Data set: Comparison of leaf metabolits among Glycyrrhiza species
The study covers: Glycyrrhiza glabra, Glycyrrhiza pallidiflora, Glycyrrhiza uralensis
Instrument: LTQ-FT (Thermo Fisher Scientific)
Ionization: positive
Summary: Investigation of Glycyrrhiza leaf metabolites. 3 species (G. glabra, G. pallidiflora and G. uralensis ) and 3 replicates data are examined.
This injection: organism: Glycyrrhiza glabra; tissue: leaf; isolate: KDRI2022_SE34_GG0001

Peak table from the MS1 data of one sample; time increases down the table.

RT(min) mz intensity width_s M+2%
38.20 583.156 1.1e5 9 -
38.20 440.123 7.1e4 9 -
38.20 561.197 6.3e4 6 -
38.20 879.188 5.5e4 9 -
38.20 303.078 4.8e4 9 -
38.20 578.201 4.0e4 7 -
38.20 605.161 3.9e4 9 -
38.20 863.258 3.9e4 7 -
38.20 291.590 3.2e4 9 -
38.20 327.159 3.2e4 7 -
38.20 351.657 2.7e4 7 -
38.20 478.244 2.6e4 11 -
38.23 1436.548 3.2e4 7 -
38.23 373.128 2.9e4 16 -
38.25 610.285 1.3e5 158 -
38.25 752.278 1.3e5 8 -
38.25 718.301 1.0e5 12 -
38.25 757.233 9.2e4 9 -
38.25 308.001 8.2e4 42 -
38.25 327.159 7.6e4 6 -
38.25 503.192 6.0e4 8 -
38.25 642.291 5.9e4 6 -
38.25 1032.372 5.9e4 6 -
38.25 1037.328 4.7e4 8 -
38.25 357.134 3.3e4 8 -
38.27 735.237 1.2e5 8 -
38.27 508.255 1.2e5 8 -
38.27 655.333 8.1e4 8 -
38.27 345.170 5.9e4 8 -
38.27 647.247 5.7e4 8 -
38.27 673.344 5.6e4 8 -
38.27 713.303 4.6e4 8 -
38.27 631.269 4.4e4 8 -
38.27 708.347 3.7e4 9 -
38.27 329.175 3.4e4 8 -
38.27 1087.570 2.7e4 30 -
38.30 561.291 4.2e4 9 -
38.30 713.323 4.2e4 8 -
38.30 929.513 3.2e4 9 -
38.30 583.273 3.1e4 9 -
38.30 708.369 3.1e4 8 -
38.30 821.234 2.8e4 8 -
38.33 843.233 4.1e4 13 -
38.33 698.275 3.0e4 17 -
38.36 589.192 1.4e5 11 -
38.36 745.363 9.0e4 11 -
38.36 740.408 7.3e4 13 -
38.36 380.032 6.7e4 13 -
38.36 573.197 4.7e4 8 -
38.36 700.257 4.7e4 8 -
38.36 797.430 3.0e4 11 -
38.36 506.138 3.0e4 7 -
38.36 710.385 2.5e4 14 -
38.39 513.306 7.0e4 9 -
38.39 675.329 5.5e4 9 -
38.39 715.317 5.2e4 8 -
38.39 657.349 5.0e4 9 -
38.39 710.363 4.8e4 9 -
38.39 309.998 4.8e4 68 -
38.39 995.460 3.5e4 8 -
38.39 351.214 3.1e4 9 -
38.39 1118.725 3.1e4 89 -
38.39 995.420 2.8e4 11 -
38.39 810.400 2.8e4 92 -
38.44 995.485 9.5e4 10 -
38.44 973.535 6.7e4 11 -
38.44 716.286 6.1e4 10 -
38.44 486.734 4.3e4 10 -
38.44 485.181 3.9e4 10 -
38.44 665.390 3.3e4 13 -
38.48 563.140 1.1e5 10 -
38.48 371.103 9.6e4 12 -
38.48 741.219 9.5e4 6 -
38.48 503.191 7.7e4 13 -
38.48 371.109 5.9e4 12 14
38.48 529.301 5.7e4 9 -
38.48 353.102 5.4e4 8 -
38.48 569.272 5.3e4 9 -
38.48 564.316 3.1e4 9 -
38.48 547.312 3.1e4 9 -
38.48 585.122 2.8e4 11 -
38.52 555.111 1.4e5 11 -
38.52 702.273 1.3e5 9 -
38.52 550.156 1.0e5 11 -
38.52 351.144 3.4e4 12 -
38.52 501.176 3.2e4 9 -
38.52 351.153 2.9e4 9 -
38.54 1192.527 2.9e4 8 -
38.54 266.565 2.6e4 6 -
38.57 513.210 1.3e5 10 -
38.57 491.228 1.0e5 8 -
38.57 329.175 7.2e4 6 -
38.57 508.237 5.6e4 10 -
38.57 533.139 3.9e4 9 -
38.57 998.477 3.7e4 6 -
38.57 644.322 3.0e4 6 -
38.59 1078.539 1.1e5 8 22
38.62 810.416 1.2e5 57 -
38.62 855.400 3.0e4 16 -
38.62 1123.596 2.6e4 73 37
38.64 235.181 1.4e5 51 -
38.64 959.524 9.6e4 9 -
38.64 957.508 8.4e4 8 18
38.68 529.301 9.3e4 11 -
38.68 505.207 8.6e4 10 -
38.68 863.405 7.9e4 11 -
38.68 569.272 5.9e4 11 -
38.68 380.032 5.5e4 13 -
38.68 564.317 3.1e4 11 -
38.72 910.351 6.2e4 9 18
38.72 893.292 4.8e4 11 -
38.72 420.712 4.4e4 11 -
38.72 420.699 3.9e4 9 -
38.72 893.325 3.9e4 11 -
38.72 756.403 3.6e4 16 -
38.72 1095.538 3.3e4 17 -
38.76 910.316 8.2e4 9 18
38.76 915.272 3.8e4 11 -
38.76 761.358 2.9e4 16 -
38.80 1087.571 8.9e4 17 19
38.80 724.376 8.6e4 10 78
38.80 729.332 8.6e4 11 58
38.80 645.291 4.5e4 12 -
38.80 744.281 3.8e4 10 -
38.80 824.372 2.6e4 7 -
38.83 673.344 1.1e5 9 -
38.83 726.356 9.4e4 9 -
38.83 275.092 8.8e4 7 -
38.83 713.336 7.8e4 11 -
38.83 731.311 7.5e4 9 -
38.83 708.381 6.8e4 11 -
38.83 308.001 6.6e4 14 -
38.83 691.323 3.8e4 9 -
38.83 379.039 3.7e4 42 -
38.83 813.426 3.2e4 15 -
38.83 593.282 3.2e4 7 -
38.83 275.086 2.9e4 9 -
38.85 351.153 7.2e4 8 -
38.85 808.470 3.7e4 13 -
38.85 351.158 2.8e4 7 -
38.85 897.520 2.8e4 10 -
38.85 892.564 2.5e4 10 -
38.88 599.211 1.2e5 17 -
38.88 361.165 8.0e4 8 -
38.88 594.231 7.1e4 10 -
38.88 502.265 6.7e4 10 -
38.88 1094.534 6.1e4 19 -
38.88 507.220 6.0e4 8 -
38.88 415.212 4.7e4 8 -
38.88 577.206 4.4e4 17 -
38.88 378.191 4.0e4 6 -
38.88 939.497 3.0e4 9 -
38.96 606.219 9.3e4 13 -
38.96 611.174 6.9e4 10 -
39.01 416.243 1.2e5 14 -
39.01 381.206 1.1e5 11 -
39.01 308.001 6.3e4 28 -
39.01 571.181 4.9e4 13 -
39.01 587.176 4.0e4 10 -
39.01 373.119 2.8e4 10 -
39.01 421.199 2.8e4 15 -
39.05 849.426 1.4e5 11 -
39.05 413.710 3.9e4 11 -
39.05 849.378 3.2e4 11 -
39.10 315.086 5.0e4 17 -
39.10 399.217 4.8e4 13 -
39.10 371.113 4.8e4 8 -
39.14 943.432 1.1e5 12 17
39.14 965.474 9.0e4 12 -
39.14 943.469 8.5e4 12 -
39.14 395.147 6.8e4 7 -
39.14 380.032 6.0e4 14 -
39.14 960.518 4.5e4 7 -
39.14 390.191 4.5e4 7 -
39.14 379.039 3.2e4 19 -
39.14 665.390 2.8e4 12 -
39.14 580.345 2.5e4 11 -
39.18 580.310 5.9e4 11 -
39.18 563.307 5.9e4 11 -
39.18 585.280 5.3e4 9 -
39.18 585.265 4.8e4 11 -
39.18 357.133 3.2e4 12 -
39.18 545.296 2.9e4 11 -
39.21 730.302 1.3e5 12 -
39.21 730.266 3.0e4 12 -
39.25 810.902 2.8e4 42 -
39.28 235.181 1.1e5 21 -
39.30 273.071 9.8e4 9 -
39.30 273.074 6.4e4 9 -
39.30 271.188 2.9e4 32 -
39.33 744.317 1.1e5 10 12
39.33 896.357 4.2e4 8 -
39.35 313.137 5.4e4 8 -
39.35 313.141 4.5e4 10 -
39.35 813.465 3.2e4 7 -
39.37 625.281 3.4e4 5 -
39.37 399.144 3.2e4 9 -
39.40 589.192 9.7e4 9 -
39.40 957.508 8.3e4 10 -
39.40 380.032 5.0e4 10 -
